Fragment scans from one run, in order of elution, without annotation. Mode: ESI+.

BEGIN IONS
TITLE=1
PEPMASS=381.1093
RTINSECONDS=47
105.0311 32
120.0809 41
121.0561 35
151.1385 33
169.0416 45
175.1329 30
181.0923 41
182.0902 43
183.0999 62
185.0798 37
191.0606 36
195.0599 32
209.1134 34
216.7944 34
221.9762 32
223.0942 100
238.0944 30
252.0781 45
278.1807 33
293.2422 32
301.1271 36
303.1207 30
311.1188 35
322.1888 34
345.1678 42
379.0703 30
379.1352 34
381.1075 58
END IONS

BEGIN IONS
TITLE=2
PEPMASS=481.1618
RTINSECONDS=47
120.0761 46
141.0488 52
163.0734 56
166.0800 48
171.0687 52
180.0840 59
194.0590 68
197.0835 50
200.1004 55
208.0713 44
209.0703 38
241.0542 53
259.0724 41
263.0905 43
264.0489 41
283.2095 38
283.9761 42
284.1637 38
294.1722 50
302.1351 45
325.1046 48
329.0879 38
337.1011 100
337.1338 56
343.0771 38
347.1428 40
403.0540 39
478.2056 45
END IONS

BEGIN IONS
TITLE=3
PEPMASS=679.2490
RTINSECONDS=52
130.0919 4
149.0538 4
164.0751 4
172.0816 4
186.0791 4
199.0810 4
208.0369 4
241.0882 7
245.8367 4
249.9460 5
281.0092 5
315.1076 4
319.1643 4
327.1112 5
337.1046 79
338.1047 9
338.1428 8
339.1122 5
360.1775 5
364.3468 5
365.1354 100
365.1907 10
365.2141 5
366.1383 19
367.1491 7
501.0277 4
502.1496 4
547.0351 5
END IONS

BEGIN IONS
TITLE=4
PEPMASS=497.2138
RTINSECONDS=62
109.9899 5
110.0712 6
115.0396 11
127.0923 7
139.1267 5
155.0843 6
160.9658 6
168.9668 7
184.0726 6
185.0800 9
190.0674 5
245.0365 5
251.0945 8
253.0986 8
289.0366 6
298.1543 5
312.1190 5
335.9096 6
337.0399 6
337.1047 100
337.1750 6
338.1093 22
341.1873 6
355.7060 8
365.1370 12
366.1356 5
448.7329 6
495.2588 12
END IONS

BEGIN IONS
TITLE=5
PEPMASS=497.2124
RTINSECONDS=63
127.0885 8
155.0591 5
155.0838 5
181.0739 6
184.1049 5
185.0811 18
186.0900 5
209.0817 5
225.1029 5
267.1558 5
282.1049 4
311.1225 5
316.1212 4
318.0787 5
320.1133 5
337.1052 100
338.1087 12
339.1088 9
339.1489 7
347.1319 7
365.1350 13
382.0486 5
382.1457 5
383.2034 6
389.1095 6
458.2360 5
494.1815 5
495.2626 6
END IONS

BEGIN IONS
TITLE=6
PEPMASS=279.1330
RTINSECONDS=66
88.9301 37
108.9624 31
116.0724 51
121.0627 35
129.0194 35
136.0781 86
137.0840 40
143.1126 35
144.1394 69
146.1174 37
149.0224 34
155.0046 32
155.0689 42
177.0771 43
179.1463 40
209.1508 33
213.0150 38
219.0560 52
234.1341 41
237.0610 46
243.1192 37
245.0893 49
251.1102 39
252.1224 32
254.0989 46
260.1456 34
261.1157 31
279.1343 100
END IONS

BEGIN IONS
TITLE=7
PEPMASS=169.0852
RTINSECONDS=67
91.0515 36
99.0499 29
109.0226 20
109.0641 77
109.0807 36
111.0398 40
116.0031 40
125.0605 42
125.0961 26
125.9334 20
126.0829 31
127.0759 33
128.9833 26
133.0652 37
139.9790 34
140.1202 35
141.0582 39
141.0890 22
143.0531 48
146.9620 34
151.0761 74
151.1122 40
153.0900 43
158.1210 26
165.0032 25
169.0828 100
END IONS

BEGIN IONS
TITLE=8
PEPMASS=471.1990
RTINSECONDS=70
125.9112 21
132.1016 14
133.0629 17
140.0779 16
143.1060 16
157.0827 21
160.1321 16
165.0594 19
191.0304 18
195.0572 16
204.1360 13
223.0734 14
229.7945 14
235.0889 14
244.0572 18
253.1049 18
261.1111 29
262.0469 15
262.1185 15
267.1622 13
271.1473 16
283.0256 14
311.1750 15
337.1048 100
338.1123 16
340.1562 14
358.0454 17
415.2165 15
END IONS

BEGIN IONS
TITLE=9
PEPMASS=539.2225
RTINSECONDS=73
155.0839 8
192.7792 9
195.0657 10
223.0647 8
224.0961 11
225.1081 51
226.1122 9
227.0517 8
233.0727 7
255.1204 9
261.1147 12
267.1267 9
279.1389 10
281.0928 8
299.1678 11
303.0829 13
335.0214 10
335.1306 8
335.2507 9
337.1056 100
338.0262 11
338.1085 83
340.1272 8
361.1102 8
365.1322 24
366.1364 8
367.1451 9
431.2095 9
END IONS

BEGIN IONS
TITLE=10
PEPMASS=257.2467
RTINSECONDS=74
85.0976 32
88.1129 51
95.0843 41
97.0619 41
111.0453 31
113.0588 43
129.1031 43
138.0994 31
143.0699 44
155.0690 32
158.0912 41
163.0757 100
165.1107 35
171.0585 42
177.1131 41
193.0829 38
199.1474 37
209.1165 34
215.0450 35
221.1569 37
222.1216 40
235.0860 36
238.2173 39
239.0372 47
239.1315 48
240.0278 37
241.1401 32
255.2252 35
END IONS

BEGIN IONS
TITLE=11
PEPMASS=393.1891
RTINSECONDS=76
97.0639 21
101.0562 15
125.0962 18
149.0200 16
149.1122 22
167.0473 18
169.1219 16
183.0977 16
195.1017 16
195.1240 17
205.0915 19
222.0860 19
223.0587 24
223.0939 35
224.0990 16
225.1567 17
233.0786 100
233.1121 19
234.0789 33
261.1051 22
308.1390 20
318.9835 24
325.0081 16
337.1131 16
349.1868 17
353.2287 24
377.3291 15
391.2025 16
END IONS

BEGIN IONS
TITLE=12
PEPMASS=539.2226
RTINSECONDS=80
93.8747 10
145.0525 11
149.0588 9
171.1416 7
192.0842 10
197.1004 7
225.1087 28
226.1151 9
227.0846 9
244.0045 9
244.1350 9
273.1314 9
276.0928 9
283.0658 8
291.0441 9
300.1932 8
331.1287 7
333.1755 8
336.7444 9
337.1050 100
337.4123 7
338.1078 23
339.1218 16
340.2774 9
354.0883 9
365.1362 23
367.1411 8
437.7352 10
END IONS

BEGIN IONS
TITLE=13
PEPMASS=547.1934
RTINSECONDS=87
87.9226 9
227.0485 9
233.0790 19
241.0882 9
250.1629 9
259.9979 10
260.1165 6
289.1886 8
300.1069 6
301.1236 7
309.1655 9
328.1870 8
335.1739 8
337.1033 100
338.1050 41
339.1164 6
341.0697 6
347.0280 7
355.0539 7
366.1361 11
367.1295 7
387.1658 7
390.0432 7
405.1279 8
416.1284 10
455.2027 7
521.2366 7
544.2028 6
END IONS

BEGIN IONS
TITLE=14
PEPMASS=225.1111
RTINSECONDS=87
91.0534 31
105.0311 22
107.0865 29
121.0649 36
123.1119 29
127.0804 30
129.0420 16
135.0791 27
143.1057 27
147.1114 23
149.0927 28
159.9686 25
167.1063 21
168.0610 30
171.0654 26
175.0487 27
180.0814 31
181.0349 21
185.0826 27
195.0600 36
202.0369 18
204.8096 32
207.0975 43
208.0713 20
208.1688 32
209.1537 17
214.0665 33
225.1085 100
END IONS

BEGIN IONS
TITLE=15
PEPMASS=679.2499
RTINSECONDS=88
92.8931 4
107.1461 5
199.0502 5
199.0726 4
251.1511 4
285.7912 4
314.0464 4
314.1591 5
331.1248 4
332.1457 4
337.0361 4
337.1068 46
337.1546 7
338.1078 12
338.1465 4
339.1105 6
344.1530 4
345.0903 4
351.0536 4
365.1365 100
366.1383 20
366.2007 4
374.1749 3
413.0805 3
494.0885 4
512.2760 4
538.7493 4
676.3082 4
END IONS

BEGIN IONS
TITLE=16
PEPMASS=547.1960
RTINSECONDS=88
82.9439 7
143.1031 8
163.0760 7
165.0262 8
192.0841 7
233.0775 18
234.0886 11
235.0888 8
237.0588 8
251.0503 9
272.1171 8
297.0088 7
304.1217 7
307.0998 8
308.0794 8
336.6895 9
337.1045 100
338.1090 43
339.1172 11
365.1326 7
370.1140 8
387.1474 7
392.1502 8
399.0295 8
407.0614 10
422.1758 7
471.2284 7
526.4915 7
END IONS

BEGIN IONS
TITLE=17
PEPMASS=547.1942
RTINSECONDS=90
147.1162 5
185.0853 4
225.1237 4
228.0921 4
233.0772 14
233.1119 4
238.9939 4
250.1063 5
261.1530 4
270.1401 4
273.0984 4
285.1329 4
297.0842 5
299.9760 5
301.1339 4
310.0644 5
318.1176 4
337.1045 100
338.1125 11
339.1182 7
365.1418 9
368.1318 4
369.1547 4
385.1006 4
387.1568 5
397.0822 5
417.2036 4
519.0151 5
END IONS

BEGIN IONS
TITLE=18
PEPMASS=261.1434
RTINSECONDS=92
86.0556 29
88.1147 36
95.0513 35
107.0865 31
112.0866 59
115.0374 32
127.0737 32
128.0751 33
130.0498 38
132.0995 100
139.0399 42
139.0728 39
143.1072 76
145.0901 39
149.0976 54
163.0735 32
167.1012 39
169.1218 32
172.1364 37
183.0976 36
198.1146 50
199.0587 32
221.0621 40
227.0845 39
233.0634 42
242.1759 52
243.0410 35
243.2317 34
END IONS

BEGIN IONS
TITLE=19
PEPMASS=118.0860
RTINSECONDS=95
99.0439 20
118.0862 100
END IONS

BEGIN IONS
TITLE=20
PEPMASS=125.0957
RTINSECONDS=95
81.0681 21
106.9445 20
107.0575 14
107.0872 39
108.9913 16
123.0677 18
125.0944 100
END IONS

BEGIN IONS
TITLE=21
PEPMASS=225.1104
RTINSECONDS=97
84.0500 21
86.0574 29
90.9358 23
95.0842 26
99.0360 22
100.8704 28
105.0352 24
123.0413 33
127.1118 26
136.0767 22
137.1012 22
155.0763 35
161.1272 22
164.0802 25
166.1210 27
172.0998 21
181.1205 24
182.0714 26
194.9738 24
203.9883 21
206.0946 21
207.0632 25
208.0942 26
209.0826 27
209.1536 24
211.1015 22
211.9891 22
225.1113 100
END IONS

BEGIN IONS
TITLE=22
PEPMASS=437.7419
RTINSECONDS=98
120.0936 18
127.0871 27
128.0594 16
128.0864 16
133.0607 19
155.0800 100
158.0936 19
179.0373 17
182.0796 16
183.0976 19
195.0628 17
195.1156 18
209.0647 22
221.0060 20
225.1058 22
228.1643 16
244.1304 50
252.1919 17
263.1583 21
267.1559 34
283.1762 30
310.1801 17
319.1219 17
343.2061 18
357.1021 16
360.7007 26
366.1515 19
417.1795 26
END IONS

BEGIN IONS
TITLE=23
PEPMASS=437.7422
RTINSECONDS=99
84.0847 33
124.0822 33
127.0846 81
137.0641 31
155.0826 100
169.1038 39
180.0948 34
195.1100 35
207.0605 31
217.1020 32
222.0716 37
223.0943 33
224.1704 32
236.0287 31
241.0204 30
244.1257 49
251.8164 41
252.1329 87
263.0971 31
283.1747 41
289.0840 34
313.1841 33
357.0345 38
357.2374 33
360.7052 83
403.1301 30
408.2309 30
437.7388 50
END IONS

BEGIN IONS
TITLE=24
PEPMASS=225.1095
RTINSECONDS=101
94.0713 20
109.1057 22
111.0431 18
113.0610 24
115.0737 19
120.0762 18
121.0999 19
123.0833 26
125.0761 21
129.0533 20
131.0846 18
134.9383 22
149.0563 20
150.0916 19
151.1117 24
166.0570 18
166.1273 19
167.1277 18
181.0912 20
203.0542 24
207.0982 23
208.1602 24
209.0790 17
209.1470 17
209.1801 22
210.1208 18
217.0785 17
225.1109 100
END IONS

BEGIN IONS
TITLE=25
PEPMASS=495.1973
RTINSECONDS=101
89.1177 5
105.0352 6
127.0849 5
138.0502 5
149.0636 5
169.0184 5
169.0675 5
178.1208 5
180.0841 6
185.0800 23
213.1195 5
223.0896 5
238.1068 5
251.1008 6
255.1139 5
263.0967 5
268.0760 6
281.1027 8
285.1330 5
317.0160 6
329.1207 5
337.1059 100
338.1030 19
339.1049 9
342.1757 5
347.1318 7
363.1072 5
365.1289 8
END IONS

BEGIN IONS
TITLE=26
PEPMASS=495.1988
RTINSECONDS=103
115.0430 6
150.0918 5
167.0728 6
179.0903 5
181.0749 5
185.0821 16
199.1033 5
209.0878 5
227.0968 5
228.1940 6
233.0389 5
233.1300 5
235.0948 5
243.7776 6
269.1281 5
303.0374 5
323.1289 6
337.1048 100
338.1099 23
339.1139 6
343.0621 5
347.1315 6
351.2136 5
365.1400 5
411.0707 5
418.2027 5
429.2133 5
493.2049 6
END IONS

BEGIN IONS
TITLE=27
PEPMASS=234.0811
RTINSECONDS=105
78.9117 95
97.0619 80
97.0991 18
109.0392 36
115.0715 74
136.0698 79
139.1056 87
151.0750 57
152.0637 76
153.0950 62
157.1154 89
164.0599 57
168.0687 86
171.1000 80
173.1158 50
174.0560 84
175.1198 34
180.1108 68
181.0871 70
191.0662 100
193.0414 75
205.1114 47
206.0719 75
217.0990 66
223.0260 57
231.9692 46
234.0784 84
END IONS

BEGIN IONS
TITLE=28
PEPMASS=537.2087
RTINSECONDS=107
155.0820 6
185.0941 6
198.0811 5
199.0530 6
200.9140 5
207.1004 6
213.1194 6
223.0931 8
225.1080 19
226.1330 6
229.1110 6
231.0679 6
244.1339 7
275.0862 6
275.1093 7
287.0730 6
295.1721 5
299.1161 6
311.1540 6
329.9071 5
337.1063 100
338.1085 20
351.0388 7
365.1371 9
371.1435 6
393.0878 6
455.0374 5
535.2888 9
END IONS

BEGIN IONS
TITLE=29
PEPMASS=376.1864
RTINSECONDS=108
85.0261 32
104.9415 44
109.0641 39
132.1016 34
133.0331 31
140.0520 33
149.0617 70
150.0607 63
155.0685 36
163.0430 30
168.1023 41
174.0996 34
180.0841 32
180.8719 46
181.0566 37
199.0576 100
213.1216 99
217.0931 61
223.0985 61
233.0762 33
233.1297 38
234.1458 38
261.1265 68
261.1628 33
301.1306 33
310.1216 38
316.1248 36
376.1886 56
END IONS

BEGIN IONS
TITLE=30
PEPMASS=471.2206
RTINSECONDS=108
86.0944 49
98.0613 44
116.1102 52
127.0401 59
132.0988 43
133.0607 87
133.0882 48
163.1116 49
213.1130 43
229.1230 76
246.1398 62
250.0781 44
255.1171 48
258.0561 57
261.1122 46
265.1096 52
269.1373 84
270.1010 46
271.1147 46
297.0980 44
337.1035 100
340.1444 46
351.1804 47
356.1373 55
391.1609 74
409.1591 46
412.7091 49
471.2212 79
END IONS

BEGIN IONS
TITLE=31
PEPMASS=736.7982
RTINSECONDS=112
116.0673 27
149.0538 29
185.0878 43
216.0966 67
224.0987 30
227.1039 26
239.0737 30
244.1278 100
255.1645 32
260.1324 24
266.1104 24
284.1257 65
302.1695 25
337.1111 27
364.1610 26
375.1558 26
384.0829 29
398.1250 26
433.1511 24
472.1606 25
476.1818 27
479.0838 25
519.2187 27
531.2247 27
566.3147 25
579.2259 32
727.7876 30
728.2897 29
END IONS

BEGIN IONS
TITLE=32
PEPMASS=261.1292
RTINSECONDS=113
102.0737 11
109.1013 11
116.0672 11
120.0770 10
123.0880 12
124.0532 11
131.0662 11
132.1014 11
135.0836 12
139.0350 13
145.0618 14
146.0619 11
149.0949 11
151.1188 11
153.0898 11
165.0899 11
185.0931 12
187.1132 11
204.0846 14
207.1367 12
209.1152 16
215.1670 13
225.1144 11
225.1463 17
227.1312 17
242.1694 20
245.1357 17
261.1313 100
END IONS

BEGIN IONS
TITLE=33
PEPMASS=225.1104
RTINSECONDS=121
93.0695 10
94.0501 14
95.0455 11
111.0787 11
121.0650 10
123.0436 12
125.0492 11
127.0715 11
129.0895 13
138.0923 11
143.1055 14
151.0770 10
153.1073 12
160.7969 12
166.0596 12
171.0792 10
179.1144 14
180.1345 11
181.0671 10
189.1258 13
194.0674 14
206.1518 12
207.1033 27
209.0805 13
209.1566 10
212.1629 11
218.0666 19
225.1095 100
END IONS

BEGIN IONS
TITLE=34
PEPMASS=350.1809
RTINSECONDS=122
115.1110 22
124.0822 21
126.0540 15
151.0982 14
170.0815 29
172.0633 15
185.0807 32
186.0827 25
200.0531 22
207.1033 17
218.0689 45
252.0845 15
254.1346 21
266.1476 21
268.1574 23
269.1683 14
271.0885 17
286.1661 25
288.0877 16
295.0800 15
297.1721 20
314.1632 29
315.1619 22
317.1329 14
332.1313 25
332.1699 100
333.1700 32
334.1754 14
END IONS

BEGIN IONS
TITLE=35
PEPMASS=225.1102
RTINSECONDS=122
81.0718 12
84.0428 11
95.0489 12
99.0449 10
111.0809 12
119.0806 11
123.1142 12
125.0339 11
127.0760 10
138.0573 13
140.1052 11
140.1320 10
142.0896 11
153.0925 12
165.0953 13
167.0678 10
175.1435 12
178.0625 10
181.0457 10
182.0260 11
188.9837 14
192.1173 12
201.0577 10
208.1409 17
209.1193 11
215.0944 17
223.0913 14
225.1077 100
END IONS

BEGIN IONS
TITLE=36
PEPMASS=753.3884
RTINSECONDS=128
137.0593 7
145.0453 6
147.0584 6
151.1140 6
155.0796 9
183.1486 14
199.1371 6
223.1446 9
252.0947 6
252.1346 8
256.1690 6
257.1280 6
258.1084 8
305.1174 6
309.1130 6
327.2082 7
337.2160 11
365.1136 8
365.2238 6
422.2389 7
453.2479 6
501.1612 7
599.3158 7
600.3151 6
607.3275 10
619.8174 6
696.3675 8
753.3889 100
END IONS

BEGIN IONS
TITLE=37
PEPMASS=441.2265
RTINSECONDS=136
86.1016 41
119.0847 37
129.0643 61
130.0463 41
130.0712 39
147.0799 43
149.0580 44
169.0930 56
185.0802 48
186.0876 70
209.0795 52
233.0779 59
243.1074 58
253.1025 100
256.1219 40
257.0283 45
257.1335 49
269.1766 40
283.1387 41
325.1864 52
372.1592 49
373.1559 53
380.1963 66
385.1740 38
389.1765 47
399.2174 44
432.7245 56
439.2377 42
END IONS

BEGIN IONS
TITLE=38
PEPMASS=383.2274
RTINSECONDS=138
118.0846 10
120.0824 10
123.0762 10
127.0863 84
135.0788 10
145.0641 11
155.0811 97
170.0818 10
190.1162 10
199.0638 10
208.1311 12
209.0785 15
209.9417 10
210.0805 11
211.1213 10
222.1120 11
229.1542 16
252.1316 33
270.1657 10
288.1747 10
314.6695 10
325.1003 10
327.2040 11
358.1274 10
363.1783 15
365.2256 17
367.1807 12
383.2279 100
END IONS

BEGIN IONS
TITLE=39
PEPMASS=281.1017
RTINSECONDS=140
100.0495 25
109.0807 40
111.0431 25
119.0849 34
127.0454 48
149.0956 41
153.0521 39
153.0855 27
157.0889 26
163.1572 28
177.0584 28
177.1367 28
185.0816 25
190.1248 42
192.0774 26
193.0903 28
195.1059 36
201.0097 28
223.0556 29
227.1983 26
241.0141 35
251.1076 25
259.0660 26
263.0916 61
265.1893 40
268.0174 26
268.0682 37
281.0998 100
END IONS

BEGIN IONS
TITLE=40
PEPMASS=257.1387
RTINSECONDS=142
95.0474 33
105.0372 33
105.0773 37
111.0473 40
121.0999 35
133.0671 41
135.0815 62
137.0582 85
153.1294 35
172.1051 31
183.0303 32
183.1021 100
186.0384 36
193.0822 32
195.0992 32
203.1092 84
203.1772 36
205.1199 58
209.1192 32
215.1498 36
221.0946 45
223.0931 57
224.1405 42
239.0918 46
239.1258 68
239.1586 48
241.1470 40
257.1352 57
END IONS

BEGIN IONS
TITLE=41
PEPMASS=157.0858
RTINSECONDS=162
80.0565 26
83.0852 31
85.1049 28
95.0869 30
98.0947 31
106.9919 25
111.0792 21
113.0949 18
129.0907 33
139.0754 25
140.0850 20
141.0914 23
157.0840 100
END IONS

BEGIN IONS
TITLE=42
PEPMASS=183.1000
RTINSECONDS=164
77.0056 12
81.0700 8
95.0482 11
95.0783 10
99.0428 13
107.0453 9
111.0745 10
112.9850 10
119.0802 9
121.1021 19
123.0446 16
123.0780 10
125.0579 13
137.0664 9
137.0951 18
139.0728 9
141.0877 16
155.0467 11
155.1045 14
157.0132 9
157.0830 13
162.0723 14
164.9880 9
165.0908 25
166.0967 9
167.1064 16
171.0792 10
183.1008 100
END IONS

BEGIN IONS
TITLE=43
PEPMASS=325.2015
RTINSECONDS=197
105.0326 41
109.0635 28
116.0717 26
118.0876 43
121.0303 20
127.0738 25
163.1109 28
169.1581 19
175.0962 19
181.0883 19
182.1441 21
189.1306 26
205.1561 22
209.1539 37
211.0988 19
222.0824 31
230.0690 32
233.1614 22
236.0978 19
262.2144 19
273.1887 19
306.2109 19
307.1434 20
307.1837 23
308.1865 22
309.2016 41
323.1797 23
325.1976 100
END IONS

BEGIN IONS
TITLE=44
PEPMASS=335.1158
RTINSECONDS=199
105.0337 14
149.0597 3
150.0635 4
160.9917 4
163.0275 3
179.0021 3
197.0107 4
207.0541 5
215.0252 3
225.0649 2
230.0709 100
231.0728 7
267.0540 7
285.0664 5
286.0693 2
END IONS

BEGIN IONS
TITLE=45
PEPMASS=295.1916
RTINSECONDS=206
91.0554 32
93.0714 51
100.1110 100
109.0665 30
112.0909 34
124.0742 44
127.0760 54
133.1039 54
149.0977 51
149.1292 34
161.0618 30
167.1463 41
168.1399 30
171.0767 30
183.0989 33
192.0127 35
209.1567 59
211.1326 49
217.1577 31
219.0983 44
223.1389 33
237.1499 49
241.2551 35
259.1510 39
276.1570 30
277.1729 35
278.1212 32
278.1753 38
END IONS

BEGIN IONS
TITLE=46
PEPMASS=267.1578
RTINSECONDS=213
91.0270 10
97.1011 11
99.0432 12
106.0687 11
111.0432 11
119.0850 10
125.0931 12
130.0694 12
137.1293 10
143.1048 10
155.1050 15
171.0820 12
173.0925 12
177.0984 11
181.0833 12
191.1131 10
205.0916 13
206.1720 10
207.0606 10
209.1152 12
223.1212 11
225.1240 12
231.1044 11
233.1456 10
249.1930 10
251.1546 13
257.0641 10
267.1569 100
END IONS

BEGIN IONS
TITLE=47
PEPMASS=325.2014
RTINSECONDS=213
83.0490 30
109.0622 62
113.0633 28
117.1063 29
127.0767 55
141.0914 44
147.0803 40
149.0957 52
151.0782 33
152.0443 29
155.1112 32
163.0728 41
179.1226 29
182.0851 30
199.0560 42
199.1458 30
207.1497 55
273.1430 37
273.1841 30
291.1963 42
306.2073 34
307.1589 44
307.1901 100
309.1711 53
309.1997 44
323.1495 77
323.1808 69
323.2240 35
END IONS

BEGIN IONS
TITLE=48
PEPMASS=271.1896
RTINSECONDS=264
85.0265 28
93.0692 36
95.0867 47
105.0314 30
109.1006 31
111.0818 28
113.0718 28
114.0919 27
116.0676 27
118.0851 30
145.0982 29
148.8358 42
149.0603 35
151.1070 31
169.0833 37
177.0906 35
197.1257 31
205.1658 29
215.0948 37
224.1350 32
225.1629 32
229.1084 41
229.2167 30
253.1528 27
253.1781 29
254.1374 33
258.1171 36
271.1864 100
END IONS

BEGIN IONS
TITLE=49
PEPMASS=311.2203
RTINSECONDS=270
95.0105 35
99.0781 54
107.0444 31
109.1035 51
123.0810 77
137.0977 45
151.1124 43
155.1041 54
156.1052 31
174.1335 32
203.1062 32
203.1543 34
211.1158 30
225.1921 31
227.1112 38
249.1971 30
277.1752 47
279.2025 31
290.1255 34
292.1584 38
293.1691 55
293.2109 98
294.2139 42
295.0523 31
295.1886 44
295.2195 33
309.2112 47
311.2170 100
END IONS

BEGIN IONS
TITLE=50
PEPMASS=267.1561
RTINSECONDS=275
78.9540 32
88.0773 30
91.0553 31
97.0657 26
98.9826 27
100.0852 33
107.0823 26
111.0891 33
119.0848 28
127.0826 27
141.0912 27
147.0993 31
154.0926 37
155.1118 30
156.1027 26
177.1272 28
179.1435 39
191.1045 26
203.1798 33
207.1775 26
209.1223 29
221.1522 27
228.1339 26
233.1846 30
245.0704 37
249.1445 41
265.1481 26
267.1546 100
END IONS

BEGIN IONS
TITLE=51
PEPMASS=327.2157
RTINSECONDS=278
85.0652 53
93.0713 50
97.0657 53
101.0501 51
107.0856 53
109.1063 56
117.0889 53
123.1251 50
125.0932 74
135.1184 50
153.0531 50
153.0937 50
155.1035 86
159.1174 50
167.1104 75
193.0965 53
195.0627 52
263.1678 55
275.1968 70
286.1844 52
287.2918 58
291.1996 64
293.1720 85
293.2135 76
307.1931 80
309.2057 100
309.2842 51
323.0754 54
END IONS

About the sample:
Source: Homo sapiens
MS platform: maXis
Preparation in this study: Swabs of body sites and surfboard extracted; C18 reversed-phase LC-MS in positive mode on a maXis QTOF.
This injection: material: skin swab: Mouth; method: C18 reversed phase, positive mode, maXis
Data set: Surferbiome Ireland
Repository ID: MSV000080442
